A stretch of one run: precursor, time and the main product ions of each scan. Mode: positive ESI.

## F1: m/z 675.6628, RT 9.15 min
[360.3515:34]  [640.6247:100]  [658.6354:3]  [675.6611:13]

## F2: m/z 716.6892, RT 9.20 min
[59.0636:27]  [575.5013:1]  [699.5820:1]  [716.6895:100]

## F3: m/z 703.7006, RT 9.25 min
[124.9989:5]  [184.0718:100]  [343.2635:7]  [503.4073:4]  [591.4749:9]  [685.6726:4]

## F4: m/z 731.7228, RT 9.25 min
[74.0978:27]  [88.1146:1]  [184.0734:27]  [264.2692:2]  [463.3664:2]  [619.4808:1]  [619.5095:3]  [619.5474:1]  [714.6754:2]  [731.7238:100]

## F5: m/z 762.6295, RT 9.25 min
[184.0722:10]  [261.2200:4]  [263.2369:4]  [439.3761:6]  [463.3752:27]  [465.3914:100]  [467.4066:36]  [491.4064:51]  [493.4238:6]  [517.4216:35]  [519.4376:35]  [545.4526:68]  [547.4670:8]  [573.4844:47]  [601.5143:29]  [680.6155:28]  [727.6172:7]  [745.6280:23]

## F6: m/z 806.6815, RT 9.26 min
[88.1134:41]  [184.0714:23]  [493.4260:5]  [495.4379:100]  [519.4343:15]  [521.4575:10]  [523.4680:7]  [533.4156:7]  [547.4698:60]  [549.4854:32]  [563.4604:5]  [565.4823:5]  [575.4996:48]  [577.5146:22]  [603.5318:19]  [702.5997:20]  [747.4874:7]  [789.6527:25]

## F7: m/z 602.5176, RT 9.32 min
[88.1133:55]  [134.0888:1]  [212.1429:1]  [416.2494:5]  [417.2640:5]  [525.2199:2]  [537.2546:3]  [585.4409:1]  [602.5182:100]

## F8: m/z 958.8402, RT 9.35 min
[88.1131:7]  [605.5357:1]  [605.5547:1]  [613.4929:3]  [623.5109:1]  [637.4890:1]  [647.5001:18]  [649.5099:2]  [659.5199:1]  [851.5116:1]  [871.6847:2]  [898.7012:1]  [900.6616:1]  [923.7137:1]  [941.7137:5]  [941.7776:1]  [955.7675:1]  [958.8331:100]

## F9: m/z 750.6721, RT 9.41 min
[88.1135:15]  [451.3802:2]  [453.3913:2]  [467.4138:1]  [477.3871:1]  [479.4090:1]  [491.4048:2]  [493.4205:3]  [505.4225:2]  [507.4376:4]  [509.4532:5]  [521.4532:5]  [533.4529:2]  [535.4670:2]  [549.4824:2]  [561.4901:1]  [563.4976:2]  [750.6669:100]

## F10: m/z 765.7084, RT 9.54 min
[263.2370:5]  [465.3932:8]  [466.3969:12]  [467.4090:73]  [468.4124:100]  [491.4091:20]  [492.4126:36]  [494.4284:9]  [519.4401:38]  [520.4436:76]  [521.4554:7]  [522.4588:15]  [547.4711:35]  [548.4742:85]  [550.4908:7]  [575.5029:15]  [576.5060:48]  [748.6509:6]

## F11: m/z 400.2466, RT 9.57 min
[74.1016:3]  [88.1137:100]  [121.0694:2]  [155.1016:1]  [199.0799:5]  [271.1534:5]  [280.2140:2]  [341.1872:3]  [365.2092:3]  [382.3127:7]  [383.2198:3]  [383.2820:5]  [383.3787:2]  [400.2469:47]

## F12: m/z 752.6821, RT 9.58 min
[88.1133:4]  [439.3790:2]  [453.3929:13]  [465.3945:1]  [467.4087:20]  [479.4091:4]  [481.4244:9]  [493.4229:9]  [495.4445:2]  [507.4400:21]  [509.4561:2]  [521.4548:7]  [535.4710:32]  [549.4872:4]  [563.5027:6]  [577.5215:1]  [735.6423:1]  [752.6761:100]

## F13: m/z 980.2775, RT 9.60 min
[221.0837:3]  [281.0493:7]  [291.2298:3]  [341.0142:5]  [355.0682:6]  [415.0319:2]  [429.0875:11]  [503.1054:8]  [577.1221:2]  [655.4871:1]  [655.5132:2]  [821.6531:2]  [821.6706:2]  [822.6655:1]  [879.7039:2]  [895.6654:3]  [963.7225:44]  [980.2748:100]

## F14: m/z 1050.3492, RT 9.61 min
[88.1125:28]  [88.1200:9]  [125.0012:7]  [767.5883:9]  [769.6406:18]  [795.6428:27]  [821.6885:18]  [822.6496:100]  [967.6143:20]  [997.6548:40]  [1050.3424:26]

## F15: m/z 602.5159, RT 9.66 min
[88.1143:67]  [264.2380:1]  [416.2439:3]  [417.2466:3]  [525.2203:10]  [602.5173:100]

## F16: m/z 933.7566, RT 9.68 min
[59.0636:3]  [88.1151:1]  [184.0732:2]  [549.4707:1]  [578.5243:1]  [745.6320:3]  [821.6787:1]  [843.7132:1]  [846.6825:2]  [848.6359:1]  [848.6779:13]  [873.5892:1]  [873.6293:4]  [873.6584:2]  [873.7812:1]  [897.6331:1]  [916.8569:1]  [933.7579:100]

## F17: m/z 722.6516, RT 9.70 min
[59.0625:7]  [88.1147:6]  [184.0720:10]  [423.3781:19]  [425.3939:21]  [463.3518:6]  [477.4296:19]  [505.4394:8]  [505.4597:61]  [507.4733:22]  [533.4968:9]  [535.4783:11]  [561.5160:27]  [607.5471:11]  [607.5706:22]  [705.6171:11]  [705.7318:7]  [722.6606:100]

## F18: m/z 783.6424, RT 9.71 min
[59.0637:3]  [60.0842:1]  [184.0733:6]  [185.0765:1]  [467.4118:1]  [495.4352:1]  [523.4695:1]  [724.5024:1]  [783.6417:100]

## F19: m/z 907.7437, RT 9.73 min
[59.0635:2]  [88.1136:3]  [184.0730:3]  [430.3813:1]  [445.3677:1]  [467.4079:1]  [521.4465:1]  [521.4664:1]  [549.4817:1]  [598.4888:1]  [745.6307:1]  [746.6308:1]  [806.5837:1]  [822.6618:9]  [847.6317:25]  [848.6546:1]  [849.6814:4]  [907.7398:100]

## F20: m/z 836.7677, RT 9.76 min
[88.0763:1]  [88.1134:56]  [521.4563:1]  [523.4695:1]  [537.4486:2]  [549.4849:7]  [551.5006:2]  [563.4666:1]  [575.4999:1]  [577.5164:65]  [605.5473:3]  [777.5901:1]  [819.7005:2]  [834.0802:1]  [836.7589:100]

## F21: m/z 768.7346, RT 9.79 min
[467.4075:42]  [468.4117:100]  [469.4146:87]  [493.4230:17]  [494.4272:51]  [495.4311:62]  [496.4412:32]  [497.4462:31]  [521.4537:17]  [522.4575:60]  [523.4612:77]  [524.4724:11]  [525.4773:16]  [549.4861:16]  [550.4891:63]  [551.4924:98]  [578.5190:26]  [579.5234:52]

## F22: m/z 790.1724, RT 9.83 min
[184.0713:66]  [313.2732:18]  [489.3845:19]  [491.4006:28]  [491.4190:35]  [493.4189:47]  [517.4162:31]  [517.4380:18]  [519.4239:31]  [545.4584:18]  [547.4584:20]  [549.4810:68]  [551.5022:100]  [575.5028:71]  [577.5221:47]  [603.5240:33]  [605.5523:59]  [772.5341:35]

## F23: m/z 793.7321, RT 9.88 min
[493.4231:34]  [494.4268:57]  [495.4387:30]  [496.4422:48]  [519.4387:45]  [520.4420:87]  [521.4548:17]  [522.4575:32]  [547.4697:12]  [548.4729:30]  [549.4857:43]  [550.4889:100]  [551.5010:30]  [552.5042:72]  [575.5009:14]  [576.5047:39]  [577.5163:34]  [578.5198:100]

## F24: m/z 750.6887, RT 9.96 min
[88.1143:17]  [451.4163:5]  [453.4281:62]  [467.4071:10]  [477.4295:14]  [479.4444:8]  [481.4596:4]  [491.4045:9]  [505.4596:29]  [507.4763:7]  [519.4352:3]  [533.4916:52]  [547.4651:3]  [561.5229:52]  [575.5043:4]  [589.5361:3]  [733.6631:16]  [750.6804:100]

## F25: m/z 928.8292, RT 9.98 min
[74.1000:2]  [88.1140:3]  [100.1129:1]  [102.1291:13]  [577.5175:2]  [601.5182:1]  [603.5324:2]  [647.4826:1]  [648.6327:2]  [817.5141:1]  [831.5321:1]  [863.6091:1]  [893.6081:1]  [899.2047:1]  [910.8807:1]  [911.7130:3]  [911.7485:1]  [928.8221:100]

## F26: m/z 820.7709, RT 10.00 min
[519.4370:3]  [520.4420:6]  [521.4540:100]  [522.4590:4]  [523.4683:14]  [546.4611:4]  [547.4688:22]  [549.4847:40]  [551.5010:3]  [552.5056:2]  [553.5085:3]  [575.5013:38]  [576.5057:4]  [577.5095:10]  [578.5183:11]  [579.5231:15]  [603.5304:42]  [803.7059:6]

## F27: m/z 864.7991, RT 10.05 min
[88.1138:40]  [549.4854:1]  [551.4999:8]  [575.5039:1]  [577.5172:14]  [579.5312:1]  [591.4944:1]  [605.5506:5]  [847.7365:1]  [864.7928:100]

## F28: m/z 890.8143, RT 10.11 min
[88.1140:34]  [575.5020:3]  [577.5165:24]  [579.5314:7]  [591.4926:1]  [603.5314:6]  [605.5496:1]  [617.5114:1]  [873.7443:3]  [890.8073:100]

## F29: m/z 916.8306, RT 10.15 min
[88.1137:25]  [577.5189:1]  [601.5187:2]  [603.5320:13]  [605.5481:28]  [615.4969:1]  [617.5127:1]  [899.7641:5]  [916.8218:100]

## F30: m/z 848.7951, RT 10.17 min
[547.4680:20]  [548.4720:47]  [549.4796:68]  [550.4888:60]  [551.4941:78]  [552.5049:30]  [553.5071:34]  [573.4814:20]  [574.4890:58]  [575.4941:100]  [576.5056:39]  [577.5077:47]  [602.5197:22]  [603.5251:41]  [604.5370:31]  [605.5396:45]  [813.7216:11]  [831.7275:38]

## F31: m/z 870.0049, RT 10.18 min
[184.0745:33]  [575.4787:65]  [578.5164:26]  [598.5808:100]  [782.5607:46]  [782.5825:15]  [851.7001:64]  [851.7330:80]  [855.7271:48]

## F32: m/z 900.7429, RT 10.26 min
[575.4993:8]  [576.5046:24]  [577.5111:37]  [578.5209:40]  [579.5237:39]  [598.4886:8]  [599.4973:27]  [600.5036:59]  [601.5093:85]  [602.5197:71]  [603.5237:92]  [604.5350:25]  [605.5385:26]  [625.5179:6]  [626.5186:25]  [627.5237:32]  [865.7470:11]  [883.7610:100]

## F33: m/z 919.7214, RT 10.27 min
[88.1138:100]  [89.1160:9]  [523.4775:3]  [524.4735:3]  [549.5001:3]  [550.4921:3]  [575.4919:4]  [576.4984:7]  [577.5239:3]  [578.5225:9]  [602.5153:4]  [603.5225:9]  [604.5356:18]  [832.7047:3]  [902.7599:3]

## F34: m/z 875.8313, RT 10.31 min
[263.2372:4]  [264.2407:2]  [265.2523:4]  [266.2548:2]  [313.2741:2]  [339.2879:2]  [550.4902:2]  [575.4995:72]  [576.5031:100]  [577.5147:53]  [578.5178:76]  [601.5158:52]  [602.5186:83]  [603.5321:24]  [604.5345:47]  [840.7488:5]  [858.7587:32]  [872.9814:3]

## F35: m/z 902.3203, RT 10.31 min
[577.5182:9]  [578.5149:24]  [579.5240:52]  [580.5268:44]  [581.5305:12]  [597.8568:13]  [600.5084:6]  [601.5149:42]  [602.5212:100]  [603.5235:59]  [604.5372:41]  [605.5389:23]  [628.5162:7]  [628.5411:7]  [884.7626:12]  [884.7892:7]  [885.7776:25]  [902.3307:17]

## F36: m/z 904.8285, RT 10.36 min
[74.0986:7]  [601.5131:5]  [602.5175:23]  [603.5211:69]  [604.5275:100]  [605.5323:90]  [606.5398:52]  [607.5433:27]  [623.5007:3]  [647.5000:18]  [869.7623:3]  [887.7838:27]

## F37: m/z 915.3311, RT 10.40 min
[609.8658:6]  [610.8712:54]  [611.8781:58]  [612.8833:37]  [613.8895:14]  [614.8943:2]  [912.3997:1]  [915.3286:100]

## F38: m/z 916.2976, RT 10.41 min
[610.8720:12]  [611.8768:100]  [612.8833:91]  [613.8893:41]  [614.8925:5]  [913.4031:1]

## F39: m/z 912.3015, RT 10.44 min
[264.2677:4]  [287.2362:5]  [591.5336:56]  [599.5027:6]  [601.5140:4]  [607.8520:19]  [608.8578:21]  [609.8659:18]  [610.8682:14]  [611.8793:9]  [612.8814:6]  [613.5161:12]  [614.6234:6]  [615.5344:5]  [625.5209:10]  [894.8589:33]  [895.7714:13]  [912.3090:100]

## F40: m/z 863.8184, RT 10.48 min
[550.4877:7]  [561.4839:8]  [562.4863:18]  [563.5006:41]  [564.5045:75]  [565.5164:45]  [566.5198:88]  [575.5015:38]  [576.5048:73]  [577.5158:24]  [578.5201:50]  [589.5165:47]  [590.5204:100]  [592.5364:12]  [603.5292:8]  [604.5354:21]  [606.5499:10]  [846.7604:7]

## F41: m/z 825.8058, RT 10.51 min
[239.2362:2]  [523.4700:14]  [524.4743:24]  [551.5006:63]  [552.5036:100]  [579.5320:8]  [580.5364:24]  [608.5679:1]

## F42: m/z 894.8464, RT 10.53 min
[88.1133:18]  [549.5207:1]  [551.5101:2]  [552.5030:1]  [577.5104:1]  [578.5203:2]  [579.5274:2]  [623.5050:3]  [635.6000:1]  [829.6690:1]  [834.7456:1]  [859.6971:1]  [877.7698:1]  [894.8392:100]

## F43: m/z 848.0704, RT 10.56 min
[547.4692:34]  [547.5045:32]  [548.4780:42]  [548.5091:87]  [549.5152:71]  [550.5200:39]  [550.5392:57]  [551.4977:49]  [562.4974:65]  [573.4867:35]  [575.5039:25]  [576.4846:35]  [576.5378:30]  [588.5410:26]  [602.5015:41]  [760.5858:52]  [830.7578:100]  [830.8304:36]

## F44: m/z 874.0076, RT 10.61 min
[369.3493:4]  [552.5048:8]  [573.5218:13]  [574.5210:26]  [574.5899:26]  [575.5152:54]  [576.5208:100]  [587.5313:10]  [588.5032:4]  [588.5390:21]  [599.5019:17]  [600.5035:38]  [600.5956:5]  [602.5186:8]  [758.5701:9]  [786.5977:17]  [856.7598:53]  [856.8458:8]

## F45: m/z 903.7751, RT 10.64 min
[263.2362:2]  [339.2881:2]  [576.5022:3]  [577.5162:3]  [578.5187:5]  [579.5322:6]  [580.5346:8]  [601.5160:34]  [602.5192:67]  [603.5314:57]  [604.5345:100]  [605.5467:29]  [606.5501:56]  [629.5479:5]  [630.5505:12]  [868.7812:3]  [886.7882:19]  [900.9213:2]

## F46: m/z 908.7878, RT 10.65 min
[266.2835:1]  [337.2715:1]  [339.2891:2]  [563.5368:2]  [587.5396:1]  [609.5192:1]  [623.4996:16]  [624.5056:1]  [625.5149:20]  [626.5132:1]  [627.5351:1]  [651.5338:3]  [891.7776:1]  [908.7748:100]

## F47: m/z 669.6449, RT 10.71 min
[135.1164:2]  [136.1208:1]  [147.1169:2]  [148.1196:2]  [149.1294:1]  [161.1322:2]  [162.1360:2]  [176.1510:1]  [243.2105:1]  [244.2128:2]  [245.2178:1]  [259.2383:1]  [260.2440:1]  [369.3504:23]  [370.3538:84]  [371.3574:100]  [372.3606:47]  [652.5980:1]

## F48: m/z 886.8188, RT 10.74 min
[307.2991:1]  [585.5234:2]  [587.5364:100]  [589.5519:76]  [601.5169:22]  [603.5324:5]  [613.5513:2]  [851.7786:1]  [869.7915:29]  [886.8129:59]

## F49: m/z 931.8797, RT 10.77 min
[575.5015:3]  [576.5043:4]  [577.5157:5]  [578.5192:8]  [603.5321:25]  [604.5359:57]  [605.5462:6]  [606.5497:11]  [629.5471:8]  [630.5515:16]  [631.5637:57]  [632.5663:100]  [633.5790:5]  [634.5837:10]  [657.5765:6]  [658.5819:16]  [660.5975:2]  [914.8207:16]

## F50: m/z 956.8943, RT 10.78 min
[88.1139:2]  [575.5007:2]  [601.5170:21]  [603.5325:31]  [629.5471:14]  [631.5635:9]  [633.5773:2]  [634.5840:6]  [635.5896:7]  [655.5558:3]  [657.5792:100]  [659.5955:25]  [683.5906:3]  [685.6141:2]  [921.8215:3]  [939.8293:25]

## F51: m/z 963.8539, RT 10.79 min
[60.0835:3]  [74.0981:3]  [88.1129:4]  [102.1287:100]  [103.0897:2]  [103.1322:11]  [881.7622:2]  [946.8265:5]

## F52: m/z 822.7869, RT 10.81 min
[184.0716:1]  [313.2727:1]  [509.5011:1]  [521.4852:5]  [523.5051:86]  [535.5026:9]  [537.5211:31]  [549.5204:77]  [551.5374:18]  [563.5344:27]  [565.5505:3]  [577.5365:31]  [591.5645:2]  [605.5707:4]  [735.5613:2]  [805.7590:21]  [822.7790:100]

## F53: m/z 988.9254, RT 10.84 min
[88.1134:2]  [100.1115:1]  [102.1283:22]  [116.1422:1]  [579.5328:1]  [639.5720:1]  [641.5856:1]  [643.5934:1]  [701.5411:1]  [871.7704:1]  [872.7698:1]  [953.9529:1]  [971.7148:1]  [971.8374:1]  [971.8596:1]  [988.9160:100]

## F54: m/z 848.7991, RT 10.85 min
[339.2873:2]  [547.5009:6]  [549.5118:61]  [551.5364:93]  [561.5180:17]  [563.5325:18]  [565.5582:2]  [575.5136:100]  [577.4970:2]  [577.5274:14]  [577.5623:3]  [589.5055:4]  [589.5444:10]  [591.5640:8]  [603.5369:10]  [760.5843:2]  [761.5806:10]  [831.7715:20]

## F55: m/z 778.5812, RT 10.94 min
[116.1432:41]  [133.0902:2]  [193.0144:2]  [209.0120:3]  [221.0468:12]  [237.0502:2]  [369.3562:5]  [461.3001:8]  [473.3239:10]  [489.3230:2]  [489.3511:2]  [491.3341:3]  [617.1698:13]  [617.2120:2]  [725.6017:11]  [743.6196:52]  [761.6407:7]  [778.5804:100]

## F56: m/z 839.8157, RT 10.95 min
[184.0705:4]  [537.5223:11]  [538.5262:28]  [539.5272:40]  [540.5311:31]  [552.5112:5]  [564.5423:21]  [565.5427:43]  [566.5457:39]  [567.5588:5]  [568.5610:3]  [579.5253:10]  [580.5262:9]  [593.5793:4]  [594.5750:4]  [762.5069:4]  [822.7846:20]  [839.8098:100]

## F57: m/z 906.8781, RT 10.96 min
[265.2524:2]  [267.2680:2]  [341.3043:2]  [523.4705:2]  [549.4852:1]  [551.5014:10]  [577.5159:32]  [579.5316:33]  [603.6117:1]  [605.5456:100]  [607.5607:74]  [633.5772:50]  [661.6096:4]  [889.8174:5]  [903.9355:2]

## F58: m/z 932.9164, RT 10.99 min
[265.2523:2]  [549.4858:6]  [551.5018:3]  [575.5013:6]  [577.5167:36]  [579.5321:8]  [603.5316:52]  [605.5469:48]  [607.5632:5]  [631.5626:58]  [633.5770:100]  [635.5954:9]  [659.5935:45]  [661.6110:6]  [687.6265:4]  [897.8229:1]  [915.8337:10]  [929.8640:2]

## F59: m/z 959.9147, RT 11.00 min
[575.5005:11]  [576.5038:18]  [577.5159:7]  [578.5204:11]  [603.5312:25]  [604.5358:43]  [605.5490:6]  [606.5498:10]  [632.5668:10]  [657.5783:10]  [658.5812:22]  [659.5938:51]  [660.5970:100]  [661.6096:11]  [662.6131:27]  [685.6106:11]  [686.6135:28]  [942.8502:22]

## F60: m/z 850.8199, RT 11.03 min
[537.5207:4]  [549.5216:11]  [551.5363:100]  [563.5361:30]  [565.5507:18]  [577.5474:76]  [579.5705:4]  [591.5517:12]  [605.5563:3]  [833.7903:19]  [850.8110:81]

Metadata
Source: Homo sapiens
This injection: material: postmortem serum; clinical group: Sudden Infant Death Syndrome; method: positive mode
Dataset: Metabolomics Workbench ST000673 - GNPS - Lipidomics in (SIDS) Sudden Infant Death Syndrome
Accession: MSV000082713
